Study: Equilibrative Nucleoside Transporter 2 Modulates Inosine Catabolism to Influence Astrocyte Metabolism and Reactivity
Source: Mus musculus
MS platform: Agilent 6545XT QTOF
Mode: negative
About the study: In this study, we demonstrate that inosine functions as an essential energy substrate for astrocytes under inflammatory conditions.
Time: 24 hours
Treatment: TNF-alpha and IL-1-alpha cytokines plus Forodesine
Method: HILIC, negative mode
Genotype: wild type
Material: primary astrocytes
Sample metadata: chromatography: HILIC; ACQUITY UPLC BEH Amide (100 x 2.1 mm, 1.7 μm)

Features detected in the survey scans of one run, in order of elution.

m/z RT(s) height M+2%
426.1 511 2.7e2 -
66.0 515 3.3e2 -
80.9 517 3.1e2 -
120.0 518 2.4e2 -
233.0 518 2.9e2 -
120.0 522 2.8e2 -
372.1 522 2.7e2 -
80.9 526 2.5e2 -
66.0 528 2.9e2 -
336.9 533 2.9e2 -
198.0 534 2.7e2 -
483.4 540 2.5e2 -
221.0 543 3.1e2 -
116.9 543 2.8e2 -
234.9 544 3.5e2 -
416.1 545 3.2e2 -
116.9 546 2.6e2 -
120.0 547 2.4e2 -
233.0 550 2.9e2 -
66.0 552 3.1e2 -
199.0 552 2.5e2 -
463.1 554 3.5e2 -
120.0 555 2.8e2 -
233.0 555 3.0e2 -
80.9 556 2.7e2 -
116.9 561 3.2e2 -
66.0 564 3.0e2 -
301.0 564 3.3e2 -
116.9 564 3.0e2 -
62.0 566 3.6e2 -
478.1 566 3.0e2 -
484.1 568 3.5e2 -
372.1 568 3.5e2 -
120.0 569 3.5e2 -
467.0 569 3.3e2 -
233.0 569 2.9e2 -
116.9 570 2.9e2 -
281.1 570 2.8e2 -
469.1 572 3.0e2 -
80.9 572 2.5e2 -
260.1 580 3.5e2 -
281.1 582 2.4e2 -
234.9 583 3.4e2 -
80.9 585 2.8e2 -
489.4 586 3.5e2 -
301.0 586 3.2e2 -
469.1 588 2.6e2 -
120.0 589 3.4e2 -
199.0 589 3.0e2 -
372.1 590 3.1e2 -
116.9 598 3.5e2 -
463.0 600 3.1e2 -
199.0 601 2.6e2 -
335.9 602 2.4e2 -
467.0 603 3.0e2 -
489.7 603 2.9e2 -
478.1 604 3.2e2 -
208.0 604 2.6e2 -
301.0 604 3.3e2 -
281.1 604 2.7e2 -
489.4 605 3.5e2 -
478.1 608 3.1e2 -
489.1 608 2.9e2 -
372.1 610 3.5e2 -
120.0 610 3.4e2 -
80.9 611 3.6e2 -
208.0 611 2.6e2 -
467.0 613 3.2e2 -
462.6 613 3.4e2 -
301.0 614 3.3e2 -
456.1 616 3.4e2 -
272.1 620 2.5e2 -
85.0 622 2.9e2 -
111.0 624 3.1e2 -
97.0 627 3.2e2 -
463.0 627 3.6e2 -
550.4 628 2.7e2 -
456.0 629 3.2e2 -
62.0 629 2.6e2 -
237.6 629 3.1e2 -
85.0 629 2.9e2 -
483.1 630 2.6e2 -
462.6 631 3.1e2 -
301.0 631 2.7e2 -
489.7 631 3.1e2 -
66.0 632 3.5e2 -
372.1 632 3.1e2 -
272.1 633 3.2e2 -
467.1 634 3.5e2 -
456.0 634 3.4e2 -
281.5 636 3.6e2 -
468.7 636 2.9e2 -
608.1 637 2.8e2 -
281.1 639 3.1e2 -
347.1 641 2.9e2 -
471.5 641 2.4e2 -
404.1 642 2.4e2 -
301.0 643 3.5e2 -
483.1 643 2.6e2 -
116.9 643 3.2e2 -
